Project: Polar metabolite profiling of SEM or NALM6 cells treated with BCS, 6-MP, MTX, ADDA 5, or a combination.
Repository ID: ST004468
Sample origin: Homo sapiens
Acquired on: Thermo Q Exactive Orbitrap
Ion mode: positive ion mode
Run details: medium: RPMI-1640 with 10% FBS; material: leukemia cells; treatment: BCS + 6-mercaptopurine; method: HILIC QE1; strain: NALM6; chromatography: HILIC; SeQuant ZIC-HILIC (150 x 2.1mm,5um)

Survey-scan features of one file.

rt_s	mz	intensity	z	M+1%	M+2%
218	370.124	1.6e5	-	-	-
218	102.091	1.3e5	-	-	-
218	353.097	1.1e5	-	-	-
220	232.069	3.6e5	-	-	-
220	288.107	2.5e5	-	-	-
220	233.078	2.3e5	-	-	-
220	190.071	2.0e5	-	-	-
220	187.107	1.9e5	-	-	-
220	172.133	1.2e5	-	-	-
221	315.118	8.1e5	-	-	-
221	114.055	6.8e5	-	-	-
221	155.045	6.8e5	-	-	-
221	124.094	6.5e5	-	-	-
221	99.055	6.0e5	-	-	-
221	154.049	5.6e5	-	-	-
221	166.104	4.8e5	-	-	-
221	229.154	2.5e5	-	-	-
221	122.071	2.4e5	-	-	-
221	290.123	2.1e5	-	-	-
221	158.096	2.0e5	-	-	-
221	198.095	2.0e5	-	-	-
221	112.075	2.0e5	-	-	-
221	537.191	1.9e5	-	-	-
221	179.063	1.7e5	-	-	-
221	150.127	1.7e5	-	-	-
221	540.037	1.7e5	-	-	-
221	303.070	1.5e5	-	-	-
221	228.232	1.2e5	-	-	-
223	139.050	7.9e5	-	-	-
223	284.069	7.6e5	-	-	-
223	184.071	6.6e5	-	-	-
223	434.934	6.3e5	-	-	-
223	817.931	2.4e5	-	-	-
223	445.177	2.4e5	-	-	-
223	246.116	2.0e5	-	-	-
223	251.185	1.7e5	-	-	-
223	258.060	1.5e5	-	-	-
223	326.134	1.4e5	-	-	-
223	200.055	1.4e5	-	-	-
224	237.086	6.9e5	1	28	-
224	217.081	6.3e5	-	-	-
224	256.046	3.2e5	-	-	-
224	286.091	2.4e5	-	-	-
224	167.045	2.0e5	-	-	-
224	243.023	1.9e5	-	-	-
224	276.071	1.8e5	-	-	-
224	211.053	1.3e5	-	-	-
224	299.087	1.3e5	-	-	-
224	581.008	1.2e5	-	-	-
224	173.055	1.1e5	-	-	-
224	628.993	1.1e5	-	-	-
224	200.001	1.0e5	-	-	-
226	199.071	4.7e5	-	-	-
226	76.039	1.8e5	-	-	-
226	288.127	1.7e5	-	-	-
226	124.103	1.6e5	-	-	-
226	122.060	1.4e5	-	-	-
226	302.106	1.4e5	-	-	-
228	112.050	7.4e5	-	-	-
228	167.094	4.3e5	-	-	-
228	86.060	4.3e5	-	-	-
228	160.060	2.5e5	-	-	-
228	146.117	1.7e5	-	-	-
228	199.079	1.6e5	-	-	-
228	149.059	1.5e5	-	-	-
229	163.097	8.4e5	-	-	-
229	126.101	7.7e5	-	-	-
229	124.123	5.1e5	-	-	-
229	111.081	4.8e5	-	-	-
229	128.101	4.7e5	-	-	-
229	118.065	3.1e5	-	-	-
229	103.054	2.1e5	-	-	-
229	484.253	1.2e5	-	-	-
231	146.081	4.8e5	-	-	-
231	187.071	4.7e5	-	-	-
231	120.044	2.5e5	-	-	-
234	72.068	7.7e5	-	-	-
234	174.127	1.1e5	-	-	-
234	237.163	1.0e5	-	-	-
235	146.044	4.0e5	-	-	-
235	152.107	1.5e5	-	-	-
235	135.055	1.4e5	-	-	-
237	99.074	9.5e5	-	-	-
237	114.066	8.5e5	-	-	-
237	139.074	7.2e5	-	-	-
237	124.050	6.7e5	-	-	-
237	155.092	4.2e5	-	-	-
237	124.125	3.2e5	-	-	-
237	124.098	3.2e5	-	-	-
237	196.119	3.0e5	-	-	-
237	126.066	1.8e5	-	-	-
237	164.055	1.6e5	-	-	-
237	169.068	1.5e5	-	-	-
237	223.071	1.2e5	-	-	-
239	162.055	7.2e5	-	-	-
239	398.010	2.0e5	-	-	-
239	159.157	1.1e5	-	-	-
239	349.978	1.1e5	-	-	-
239	198.185	9.6e4	-	-	-
239	131.085	8.4e4	-	-	-
240	212.102	5.5e5	-	-	-
240	419.964	4.8e5	-	-	-
240	380.984	3.6e5	-	-	-
240	272.076	3.1e5	-	-	-
240	491.983	2.7e5	-	-	-
240	203.055	2.7e5	-	-	-
240	612.999	2.6e5	-	-	-
240	241.064	2.1e5	-	-	-
240	214.082	1.8e5	-	-	-
240	362.973	1.7e5	-	-	-
240	225.069	1.5e5	-	-	-
240	317.097	1.4e5	-	-	-
240	221.092	1.3e5	-	-	-
240	219.097	1.2e5	-	-	-
240	228.232	1.2e5	-	-	-
240	429.016	1.2e5	-	-	-
240	127.039	1.1e5	-	-	-
240	298.092	9.7e4	-	-	-
243	273.119	8.5e5	-	-	-
243	201.050	1.1e5	-	-	-
245	113.034	1.9e5	-	-	-
245	91.723	8.4e4	-	-	-
247	233.113	1.4e5	-	-	-
247	452.021	1.3e5	-	-	-
247	234.148	1.3e5	-	-	-
248	254.124	2.2e5	-	-	-
250	413.995	7.5e5	-	-	-
250	166.050	6.1e5	-	-	-
250	185.055	4.9e5	-	-	-
250	152.058	1.4e5	-	-	-
250	396.978	1.2e5	-	-	-
250	435.938	1.2e5	-	-	-
251	124.092	7.0e5	-	-	-
251	244.081	5.2e5	-	-	-
251	201.077	2.2e5	-	-	-
251	202.084	2.0e5	-	-	-
251	200.055	1.3e5	-	-	-
251	302.134	1.3e5	-	-	-
251	337.102	1.0e5	-	-	-
253	226.070	1.9e5	-	-	-
253	229.199	1.7e5	-	-	-
253	338.098	1.6e5	-	-	-
253	108.044	1.4e5	-	-	-
253	214.180	1.3e5	-	-	-
253	178.159	9.6e4	-	-	-
255	123.055	8.2e5	-	-	-
255	149.064	7.2e5	-	-	-
255	271.038	7.0e5	-	-	-
255	204.123	5.9e5	-	-	-
255	270.102	5.7e5	-	-	-
255	352.017	2.1e5	-	-	-
255	581.009	1.7e5	-	-	-
255	380.050	1.6e5	-	-	-
255	172.071	1.4e5	-	-	-
255	247.093	1.3e5	-	-	-
255	335.106	1.2e5	-	-	-
255	304.050	1.1e5	-	-	-
255	242.077	1.1e5	-	-	-
255	227.183	1.1e5	-	-	-
255	830.904	9.5e4	-	-	-
256	202.094	6.5e5	-	-	-
256	201.083	3.5e5	-	-	-
256	210.087	1.1e5	-	-	-
258	735.571	1.4e5	-	-	-
258	338.341	1.2e5	-	-	-
258	282.115	1.1e5	-	-	-
258	147.080	1.0e5	-	-	-
259	544.032	4.3e5	-	-	-
259	89.997	3.1e5	-	-	-
259	185.083	2.6e5	-	-	-
259	142.073	2.4e5	-	-	-
259	528.073	2.3e5	-	-	-
259	89.995	2.1e5	-	-	-
259	270.315	2.1e5	-	-	-
259	663.452	1.9e5	-	-	-
259	185.101	1.8e5	-	-	-
259	175.071	1.8e5	-	-	-
259	136.112	1.4e5	-	-	-
259	380.964	1.4e5	-	-	-
259	175.096	1.2e5	-	-	-
259	150.064	1.2e5	-	-	-
259	276.195	1.0e5	-	-	-
261	186.066	3.6e5	-	-	-
261	274.103	3.1e5	-	-	-
261	121.069	1.6e5	-	-	-
261	212.072	1.5e5	-	-	-
261	328.102	1.4e5	-	-	-
261	362.107	1.2e5	-	-	-
261	255.061	9.6e4	-	-	-
262	158.044	3.7e5	-	-	-
262	124.125	3.0e5	-	-	-
262	109.052	1.5e5	-	-	-
262	174.089	1.4e5	-	-	-
262	338.157	1.2e5	-	-	-
262	142.062	1.2e5	-	-	-
262	133.079	9.0e4	-	-	-
264	156.085	2.4e5	-	-	-
264	182.045	1.4e5	-	-	-
264	759.571	1.3e5	-	-	-
266	122.060	8.1e5	-	-	-
